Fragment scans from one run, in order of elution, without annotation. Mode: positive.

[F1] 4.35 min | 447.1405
MAIN PEAKS [>15%]:
116.0657 / 118.9220 / 205.9199 / 244.1182 / 265.1155 / 276.1523 / 288.9446 / 291.8241 / 314.8753 / 336.0424 / 351.1266 / 374.9073 / 390.9683 / 400.2392 / 412.1887 / 429.9616 / 431.0890 / 432.3089 / 434.4178 / 445.2157 / 445.4005

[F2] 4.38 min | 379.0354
MAIN PEAKS [>15%]:
130.0717 / 131.0017 / 211.0553 / 227.1137 / 237.0491 / 239.1251 / 244.9368 / 247.1252 / 251.1053 / 252.8682 / 265.1221 / 274.0990 / 281.1591 / 282.1378 / 291.1208 / 291.1513 / 313.0557 / 319.1490 / 330.1254 / 347.1289 / 364.1372
OTHER PEAKS [<15%]:
118.9915 / 325.2077

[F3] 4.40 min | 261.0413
MAIN PEAKS [>15%]:
98.9777 / 102.9645 / 136.0311 / 155.0816 / 155.1362 / 160.0758 / 161.1023 / 189.0723 / 203.0569 / 227.0898 / 243.0374 / 243.0995
OTHER PEAKS [<15%]:
186.8834

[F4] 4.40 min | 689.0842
MAIN PEAKS [>15%]:
105.0266 / 131.0815 / 175.1115 / 198.1016 / 218.0606 / 227.1196 / 232.1747 / 251.9418 / 300.8933 / 303.1554 / 332.1211 / 389.1132 / 390.0364 / 400.3231 / 419.3436 / 420.8203 / 425.1017 / 425.1533 / 425.2031 / 425.2700 / 426.0050 / 426.1639 / 426.2269 / 427.1776 / 439.7858 / 441.2019 / 443.1228 / 443.4162 / 451.8040 / 462.8016 / 470.4716 / 504.9478 / 514.8395 / 526.2460 / 632.3452 / 686.3893

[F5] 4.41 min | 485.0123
MAIN PEAKS [>15%]:
331.1126 / 425.1549 / 426.1575
OTHER PEAKS [<15%]:
97.0361 / 101.9472 / 105.0715 / 107.0536 / 115.1393 / 115.8558 / 118.0755 / 133.0968 / 160.1363 / 164.9727 / 166.0789 / 168.0856 / 171.0817 / 185.0948 / 189.0693 / 189.0912 / 190.9926 / 191.0668 / 195.0823 / 206.0801 / 208.9097 / 222.1028 / 231.9262 / 285.1515 / 292.0965 / 324.1253 / 324.1573 / 332.1169 / 342.8448 / 369.7960 / 373.0987 / 398.7996 / 427.1630

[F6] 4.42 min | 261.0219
MAIN PEAKS [>15%]:
98.9746 / 115.0517 / 116.9854 / 127.9738 / 129.0681 / 134.0560 / 134.9932 / 135.0880 / 141.0392 / 141.0701 / 144.1002 / 147.1214 / 155.0024 / 156.9736 / 157.0734 / 159.0024 / 161.0771 / 169.0986 / 171.1129 / 178.0720 / 179.0871 / 181.0983 / 186.0139 / 189.0583 / 191.0806 / 191.7745 / 196.0843 / 205.0756 / 207.1128 / 209.0939 / 212.0774 / 213.1628 / 224.1125 / 225.1237 / 245.1209 / 248.1371

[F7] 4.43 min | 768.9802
MAIN PEAKS [>15%]:
307.0565 / 331.1105 / 425.1551 / 426.1584
OTHER PEAKS [<15%]:
141.0181 / 168.9951 / 169.0572 / 220.9387 / 224.0886 / 225.0968 / 239.1007 / 245.9192 / 264.0475 / 272.9866 / 292.0829 / 305.1410 / 308.0614 / 309.2048 / 317.1436 / 326.8936 / 328.3922 / 332.1190 / 360.6713 / 360.7015 / 366.0928 / 373.9180 / 398.9705 / 413.9893 / 423.1264 / 427.1576 / 428.1523 / 428.2470 / 441.1311 / 455.8704 / 481.1079 / 485.2027

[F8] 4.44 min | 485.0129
MAIN PEAKS [>15%]:
331.1160 / 425.1556 / 426.1628
OTHER PEAKS [<15%]:
108.1064 / 142.0789 / 143.0699 / 154.0697 / 155.0470 / 177.0527 / 190.9898 / 194.1078 / 204.8876 / 206.0966 / 209.0882 / 219.0258 / 222.1418 / 226.1312 / 227.0719 / 227.0979 / 231.0904 / 235.0800 / 282.1648 / 295.1010 / 295.1317 / 332.1175 / 333.1086 / 338.1916 / 340.2627 / 351.1233 / 353.3234 / 362.2189 / 397.9098 / 417.6623 / 425.0692 / 425.8200 / 439.0185

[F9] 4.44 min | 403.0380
MAIN PEAKS [>15%]:
97.0295 / 111.0460 / 117.0720 / 119.0492 / 119.0862 / 121.0289 / 128.0648 / 129.0754 / 133.0663 / 142.0791 / 145.0637 / 145.1017 / 151.0755 / 153.0691 / 157.1011 / 159.1137 / 165.0670 / 167.0895 / 169.0990 / 171.0739 / 171.1164 / 173.0981 / 174.1081 / 179.0846 / 183.1117 / 185.0929 / 187.0757 / 197.0946 / 199.1152 / 201.0868 / 203.1083 / 239.1454 / 241.1640 / 251.1394 / 277.1264 / 313.1401

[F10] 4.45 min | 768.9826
MAIN PEAKS [>15%]:
307.0570 / 308.0578 / 331.1211 / 425.1550 / 426.1584
OTHER PEAKS [<15%]:
148.9473 / 182.1095 / 201.0931 / 214.9565 / 227.1109 / 237.8559 / 253.0425 / 257.3251 / 275.3462 / 306.8191 / 317.1400 / 332.1206 / 333.1290 / 353.1326 / 397.1717 / 424.6631 / 424.9297 / 424.9625 / 425.2498 / 426.2076 / 427.1666 / 428.1660 / 457.1674 / 482.9476 / 489.9711 / 642.9196 / 643.7274 / 661.2922 / 686.8174 / 689.2084 / 694.1077

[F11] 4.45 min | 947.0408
MAIN PEAKS [>15%]:
331.1187 / 358.0341 / 425.1536 / 426.1635 / 478.7927 / 485.1778
OTHER PEAKS [<15%]:
158.9171 / 197.7685 / 198.2390 / 288.9179 / 307.0179 / 312.8095 / 333.1497 / 343.8996 / 363.9412 / 374.8933 / 385.2833 / 395.0406 / 412.8926 / 427.1673 / 461.9417 / 486.1809 / 496.8412 / 505.2389 / 597.1110 / 646.7708 / 662.4648 / 724.8804 / 731.4218 / 733.9592 / 776.4085 / 777.8733 / 862.7461 / 942.5117 / 943.8503 / 944.0087

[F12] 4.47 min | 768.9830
MAIN PEAKS [>15%]:
156.9436 / 163.1118 / 189.9130 / 234.1196 / 261.1061 / 293.0325 / 300.8830 / 303.2456 / 307.0562 / 308.0578 / 331.1171 / 335.1894 / 343.0252 / 348.8555 / 365.1222 / 370.9411 / 391.2756 / 424.9089 / 425.0238 / 425.1564 / 426.0420 / 426.1570 / 427.1725 / 430.8249 / 441.1350 / 451.0936 / 489.7814 / 522.1359 / 527.2007 / 561.7580 / 579.2612 / 584.7444 / 629.0913 / 649.5117 / 671.9958
OTHER PEAKS [<15%]:
595.0066

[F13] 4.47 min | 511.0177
MAIN PEAKS [>15%]:
227.1245 / 228.1275 / 307.0560 / 308.0551
OTHER PEAKS [<15%]:
107.9677 / 133.0577 / 182.0825 / 229.2906 / 271.9024 / 283.2857 / 288.1503 / 290.9953 / 292.2732 / 304.0606 / 308.1346 / 309.0504 / 309.0892 / 309.8244 / 310.0381 / 348.8890 / 413.9405 / 420.9510 / 429.2111 / 507.8456

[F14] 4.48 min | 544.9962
MAIN PEAKS [>15%]:
201.0313 / 225.0907 / 261.1057 / 263.1250 / 263.1781 / 279.0540 / 287.1242 / 307.0568 / 307.2479 / 308.0662 / 315.3807 / 341.1331 / 342.8741 / 394.8505 / 422.9665
OTHER PEAKS [<15%]:
231.9140 / 262.1105 / 267.8742 / 272.0895 / 307.1049 / 308.3408 / 310.1258 / 320.9187 / 331.3924 / 339.1180 / 369.0308 / 387.0352 / 395.4677 / 413.9405 / 417.7759 / 458.0911

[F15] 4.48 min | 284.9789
MAIN PEAKS [>15%]:
108.0576 / 121.0279 / 134.0369 / 137.0224 / 149.0242 / 162.0312 / 167.0340 / 197.0594 / 253.0485
OTHER PEAKS [<15%]:
95.0499 / 96.0563 / 99.9852 / 105.0339 / 107.0488 / 109.0637 / 116.1279 / 119.9160 / 120.0203 / 121.0659 / 122.0310 / 123.0442 / 135.0415 / 136.9239 / 145.0685 / 159.1278 / 185.0581 / 211.0867 / 211.1594 / 213.0542 / 227.0657 / 229.0859 / 230.0867 / 254.0511 / 256.0697 / 269.0429 / 270.0470

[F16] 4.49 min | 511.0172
MAIN PEAKS [>15%]:
227.1242 / 235.0005 / 307.0558 / 308.0569 / 308.0961 / 309.0627 / 326.1452 / 401.1397
OTHER PEAKS [<15%]:
163.1168 / 185.8401 / 222.8567 / 228.1227 / 228.1557 / 228.2369 / 237.1748 / 239.0082 / 246.7374 / 248.0366 / 292.0214 / 306.9339 / 309.1311 / 309.1941 / 310.0783 / 310.3115 / 314.7836 / 317.1362 / 325.0750 / 326.8357 / 345.8694 / 350.8769 / 367.1863 / 372.0688 / 373.0023 / 431.7961 / 506.1918 / 506.4023

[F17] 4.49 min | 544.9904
MAIN PEAKS [>15%]:
104.0640 / 136.9379 / 144.0523 / 168.0880 / 182.1469 / 215.0556 / 248.2905 / 261.1085 / 267.9034 / 295.0016 / 307.0574 / 308.0572 / 309.8734 / 320.9222 / 331.2221 / 331.9940 / 378.2018 / 413.2199 / 437.0478 / 438.9388 / 482.6629 / 498.4925
OTHER PEAKS [<15%]:
154.1609 / 212.1526 / 251.0801 / 262.1072 / 264.1346 / 301.3768 / 308.1381 / 310.0170 / 310.1993 / 314.9001 / 322.1213 / 350.9962 / 369.1339

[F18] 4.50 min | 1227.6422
MAIN PEAKS [>15%]:
307.0591 / 308.0611 / 329.0270
OTHER PEAKS [<15%]:
146.0370 / 172.1479 / 216.9364 / 226.1946 / 241.2040 / 299.1833 / 307.9808 / 309.0655 / 309.1765 / 309.9995 / 310.0696 / 483.8442 / 489.8430 / 497.9683 / 521.0493 / 556.0035 / 611.9080 / 676.9681 / 681.0705 / 767.6537 / 819.3609 / 821.0538 / 869.7336 / 883.3807 / 921.8989 / 975.9130 / 984.9804 / 1029.4840 / 1067.8568 / 1071.6063 / 1096.9357 / 1096.9818 / 1205.7688

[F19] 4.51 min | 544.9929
MAIN PEAKS [>15%]:
249.0532 / 261.1092 / 261.1446 / 307.0585 / 308.0695 / 325.3908 / 395.9704
OTHER PEAKS [<15%]:
216.9803 / 236.8132 / 242.9753 / 256.9642 / 262.1089 / 262.1490 / 262.7778 / 263.1070 / 264.8337 / 265.0216 / 275.1247 / 305.8086 / 305.9722 / 315.1367 / 341.0043 / 343.0361 / 357.2470 / 360.8977 / 361.0301 / 365.1525 / 369.0153 / 395.9030 / 414.0618 / 427.1929 / 433.9493 / 477.1170 / 487.2913 / 519.2472 / 542.1988

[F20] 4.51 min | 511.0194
MAIN PEAKS [>15%]:
109.0062 / 117.0929 / 227.1256 / 227.9393 / 228.1136 / 229.7488 / 233.0974 / 248.1368 / 261.1542 / 275.8749 / 292.0316 / 307.0553 / 308.0583 / 328.9981 / 369.0347 / 369.7498 / 377.0028 / 387.0390 / 395.2143
OTHER PEAKS [<15%]:
160.2017 / 228.9380 / 238.8759 / 242.1260 / 253.7583 / 285.0739 / 305.8922

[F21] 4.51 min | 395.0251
MAIN PEAKS [>15%]:
113.9973 / 158.9396 / 162.8754 / 179.0683 / 201.0679 / 237.0981 / 243.0777 / 253.0898 / 262.1297 / 263.1231 / 266.1029 / 273.0949 / 278.3296 / 291.1093 / 291.1378 / 295.1622 / 306.1004 / 307.1395 / 318.0974 / 322.1391 / 335.1414 / 336.0680 / 347.1289 / 348.1150 / 351.1826 / 361.1360 / 362.1176 / 363.1308 / 363.4013 / 364.1410
OTHER PEAKS [<15%]:
205.9999 / 219.0786 / 238.0872 / 249.8201 / 261.0803 / 265.0890

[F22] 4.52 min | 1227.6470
MAIN PEAKS [>15%]:
151.1144 / 288.0083 / 292.0350 / 307.0548 / 308.0665 / 308.1275 / 309.0575 / 329.0328 / 407.9449 / 459.1607 / 460.2488 / 487.8582 / 576.8062 / 609.9598 / 621.5658 / 720.7167 / 725.6943 / 801.0119 / 872.9706 / 1039.9192 / 1096.9486 / 1097.0409
OTHER PEAKS [<15%]:
244.7406 / 307.7119 / 311.1288 / 408.0233 / 452.1000 / 540.9899 / 628.9313 / 738.7868 / 766.7827 / 952.4967 / 1065.4580

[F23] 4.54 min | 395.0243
MAIN PEAKS [>15%]:
126.1409 / 136.0171 / 187.9842 / 192.0832 / 196.0758 / 208.0819 / 209.0851 / 245.0334 / 246.0782 / 251.0737 / 255.0345 / 267.1482 / 268.1706 / 272.0828 / 275.1214 / 279.1537 / 288.1029 / 289.1004 / 289.1241 / 291.0767 / 292.1161 / 293.7892 / 305.1248 / 306.1411 / 307.0664 / 315.0343 / 333.1047 / 335.1382 / 336.1399 / 345.1204 / 346.0878 / 359.3228 / 361.1148 / 362.1352 / 363.1329 / 364.1306

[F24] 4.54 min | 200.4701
MAIN PEAKS [>15%]:
95.0233 / 98.9590 / 107.9243 / 119.0002 / 120.1428 / 121.9976 / 128.0638 / 133.0232 / 135.9962 / 137.0147 / 138.9482 / 139.0514 / 140.0130 / 143.9663 / 153.0165 / 154.0275 / 158.0201 / 162.0206 / 167.0132 / 168.0493 / 168.0725 / 176.0160 / 194.9126 / 197.0580
OTHER PEAKS [<15%]:
106.0017

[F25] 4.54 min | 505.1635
MAIN PEAKS [>15%]:
188.0797 / 215.8239 / 253.0075 / 268.9305 / 296.1375 / 307.0536 / 308.9841 / 326.0158 / 330.0206 / 346.0285 / 354.8736 / 368.9007 / 369.0115 / 371.8308 / 371.8615 / 388.2342 / 404.3150 / 412.9570 / 425.4628 / 452.9892 / 468.6816 / 472.4421 / 486.8917 / 490.2747 / 503.4640
OTHER PEAKS [<15%]:
439.3684

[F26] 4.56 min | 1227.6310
MAIN PEAKS [>15%]:
307.0582 / 308.0610
OTHER PEAKS [<15%]:
96.8557 / 104.9368 / 148.8767 / 150.8502 / 197.7851 / 198.1827 / 215.9467 / 304.1888 / 305.2937 / 307.8760 / 329.0306 / 329.1714 / 330.1615 / 360.8750 / 424.1747 / 516.9277 / 615.0134 / 637.7667 / 639.7587 / 696.9045 / 712.8092 / 723.6369 / 732.6487 / 734.7512 / 833.6480 / 861.9794 / 872.9588 / 917.1972 / 921.1677 / 944.0082 / 982.3023 / 1052.6594 / 1096.9023 / 1096.9705

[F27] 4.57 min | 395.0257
MAIN PEAKS [>15%]:
108.8878 / 139.0678 / 153.0189 / 176.9334 / 213.0609 / 227.1257 / 235.1347 / 236.9326 / 249.1034 / 262.1104 / 267.7242 / 272.1057 / 278.1105 / 289.1240 / 292.1370 / 292.9472 / 293.1293 / 305.0886 / 305.1303 / 306.1358 / 307.1425 / 319.1667 / 333.1141 / 333.1237 / 334.1252 / 335.1434 / 350.1613 / 361.1232 / 363.1350 / 364.1453 / 365.1411 / 393.1950
OTHER PEAKS [<15%]:
297.8937 / 303.1276 / 335.3131

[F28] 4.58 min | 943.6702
MAIN PEAKS [>15%]:
107.9655 / 187.0656 / 303.0651 / 358.8474 / 448.8850 / 457.7754 / 481.8628 / 492.8249 / 495.7453 / 503.0573 / 504.7729 / 516.9230 / 518.3040 / 552.0913 / 552.8632 / 568.2482 / 582.5801 / 616.6924 / 639.0387 / 646.5927 / 652.1768 / 659.4807 / 690.8071 / 690.8438 / 733.6238 / 745.1727 / 762.8687 / 784.7203 / 882.4338
OTHER PEAKS [<15%]:
108.0504 / 403.2410 / 629.7498 / 809.5794

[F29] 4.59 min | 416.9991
MAIN PEAKS [>15%]:
134.0950 / 137.0659 / 144.0833 / 162.0891 / 172.0721 / 175.9261 / 176.1162 / 178.0878 / 183.0585 / 190.0884 / 191.0858 / 192.0941 / 205.1266 / 222.1090 / 224.0704 / 232.1077 / 247.1720 / 262.0265 / 276.1621 / 282.9004 / 305.7737 / 341.1402 / 355.1771 / 384.7204 / 384.9585 / 387.1797 / 388.7282 / 388.9323 / 392.6740
OTHER PEAKS [<15%]:
144.8404 / 197.7934 / 312.3692

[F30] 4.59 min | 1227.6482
MAIN PEAKS [>15%]:
112.9287 / 136.1308 / 199.0943 / 306.1601 / 307.0579 / 407.8361 / 417.1371 / 516.9275 / 522.2713 / 552.8492 / 624.9293 / 742.7570 / 780.7223 / 816.4575 / 829.6586 / 845.9790 / 859.2758 / 859.6783 / 900.8750 / 909.1076 / 958.8581 / 1020.7086 / 1082.6970 / 1096.9893 / 1195.8365
OTHER PEAKS [<15%]:
234.1575 / 305.2101 / 308.6831 / 308.9384 / 309.1378 / 313.0097 / 627.8782 / 652.6140 / 838.0092 / 980.7493 / 1201.8250

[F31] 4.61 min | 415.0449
MAIN PEAKS [>15%]:
108.0794 / 119.0545 / 127.9760 / 133.0531 / 136.0788 / 144.0804 / 148.0789 / 149.8911 / 150.0538 / 162.0535 / 163.0940 / 176.0714 / 178.0843 / 179.1110 / 190.0892 / 192.8591 / 193.1218 / 194.1215 / 206.8979 / 210.1150 / 211.2231 / 222.1124 / 223.1125 / 227.1228 / 247.8423 / 267.1124 / 269.1297 / 297.1317 / 299.2247 / 310.8306 / 330.8419 / 341.2802 / 355.1699 / 387.1877 / 395.1630
OTHER PEAKS [<15%]:
272.0763

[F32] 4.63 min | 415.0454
MAIN PEAKS [>15%]:
128.0525 / 136.0800 / 145.0813 / 147.0634 / 150.0565 / 160.0858 / 164.0765 / 172.1192 / 175.0745 / 176.0555 / 179.0869 / 188.0715 / 204.1047 / 210.1067 / 222.1123 / 224.1209 / 242.9784 / 276.9401 / 279.1038 / 279.8791 / 310.0941 / 317.8206 / 320.1204 / 350.8731 / 388.1793 / 410.0661
OTHER PEAKS [<15%]:
144.0857 / 146.1789 / 172.0800 / 177.0552 / 206.0313 / 215.0468 / 218.1017 / 223.1191 / 295.2648 / 324.1247

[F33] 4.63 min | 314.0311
MAIN PEAKS [>15%]:
110.0247 / 110.0749 / 123.9110 / 123.9287 / 128.0525 / 130.0671 / 145.1844 / 174.0516 / 181.0526 / 184.0417 / 185.0477 / 194.8709 / 199.0595 / 200.0681 / 201.0708 / 211.0290 / 212.0287 / 215.0964 / 216.0278 / 216.0629 / 217.0302 / 217.0771 / 218.0341 / 226.0519 / 227.0526 / 230.0415 / 231.0516 / 232.0442 / 236.0787 / 240.1017 / 246.0807 / 249.0877 / 254.1199 / 266.0692 / 282.1179 / 311.1359

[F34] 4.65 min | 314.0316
MAIN PEAKS [>15%]:
168.0447 / 185.0468 / 198.0536 / 200.0690 / 201.0712 / 211.0249 / 216.0269 / 216.0652 / 226.0491 / 227.0555 / 228.1015 / 231.0534 / 232.0576 / 246.0739 / 247.0657 / 252.0636
OTHER PEAKS [<15%]:
117.0563 / 140.0435 / 156.0422 / 169.0533 / 171.0692 / 180.0444 / 183.0455 / 185.9106 / 188.0371 / 194.0909 / 202.0427 / 208.0704 / 211.1536 / 217.1738 / 228.0599 / 249.0814 / 251.0957 / 257.1046 / 264.1014 / 270.1179

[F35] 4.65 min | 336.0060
MAIN PEAKS [>15%]:
107.0514 / 119.0827 / 159.0826 / 205.1039 / 206.9207 / 215.0730 / 224.0318 / 238.0463 / 238.1811 / 239.0543 / 243.2049 / 251.0418 / 252.0238 / 266.8586 / 304.0942 / 305.0920 / 319.0672
OTHER PEAKS [<15%]:
187.1501

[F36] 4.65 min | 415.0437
MAIN PEAKS [>15%]:
107.0699 / 109.0665 / 116.0614 / 117.0520 / 124.0351 / 132.0837 / 136.0802 / 144.0819 / 150.0538 / 150.0885 / 151.0752 / 160.0783 / 162.0592 / 162.0952 / 172.0878 / 178.0834 / 190.0391 / 190.0903 / 206.8692 / 207.1097 / 211.1102 / 215.2161 / 218.0840 / 222.1107 / 223.1167 / 245.1092 / 269.1361 / 297.0320 / 297.1247 / 305.9756 / 334.0497 / 336.1223 / 345.0369 / 347.0139 / 371.2476 / 393.6924

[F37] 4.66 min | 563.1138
MAIN PEAKS [>15%]:
336.1203 / 337.1295 / 383.8894
OTHER PEAKS [<15%]:
100.9228 / 212.0834 / 226.9577 / 238.0484 / 251.1778 / 259.9238 / 289.1342 / 307.0558 / 336.2212 / 376.8289 / 377.7877 / 407.1573 / 434.1938 / 434.2768 / 496.0424

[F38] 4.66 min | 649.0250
MAIN PEAKS [>15%]:
336.1198 / 337.1243
OTHER PEAKS [<15%]:
147.9940 / 159.8039 / 164.0791 / 186.8588 / 238.0614 / 272.1616 / 274.9035 / 284.2109 / 329.3592 / 335.0763 / 337.8509 / 338.1912 / 340.1191 / 348.3796 / 350.0869 / 354.1315 / 400.8327 / 419.9508 / 437.1850 / 459.8304 / 461.1587 / 462.9041 / 480.2042 / 492.0478 / 508.4061 / 580.8858

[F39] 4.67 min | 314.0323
MAIN PEAKS [>15%]:
185.0502 / 200.0708 / 202.0507 / 211.0269 / 212.0361 / 216.0301 / 216.0652 / 226.0491 / 227.0560 / 231.0528 / 232.0554 / 246.0732
OTHER PEAKS [<15%]:
141.0795 / 156.0846 / 170.0583 / 184.7943 / 186.0523 / 188.0716 / 198.0546 / 199.0468 / 200.1093 / 201.0729 / 210.9600 / 213.0795 / 214.2130 / 228.0629 / 230.0823 / 233.0671 / 242.1292 / 244.0619 / 245.0647 / 247.0837 / 252.0714 / 264.1053 / 272.1199 / 295.1487

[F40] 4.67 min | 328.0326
MAIN PEAKS [>15%]:
130.0667 / 141.0566 / 142.0654 / 143.0694 / 144.0813 / 157.0754 / 158.0842 / 166.0669 / 167.0743 / 256.1001 / 257.1053 / 269.1054 / 271.1241 / 272.1289 / 281.1052 / 283.1222
OTHER PEAKS [<15%]:
115.0562 / 116.0501 / 117.0736 / 117.9128 / 142.1073 / 145.0872 / 154.0679 / 184.0753 / 186.0837 / 225.0698 / 258.1077 / 267.0952 / 268.1051 / 270.1112 / 282.1136 / 284.1250 / 285.0940 / 285.1337 / 300.1436 / 310.1362

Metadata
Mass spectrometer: maXis
Method: Bruker maXis qTOF, C18, positive ESI, data-dependent MS/MS
Material: RIBALININE
Extract: methanol
Run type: standard
Project: Pretwick Phytochemical Library (NIH)
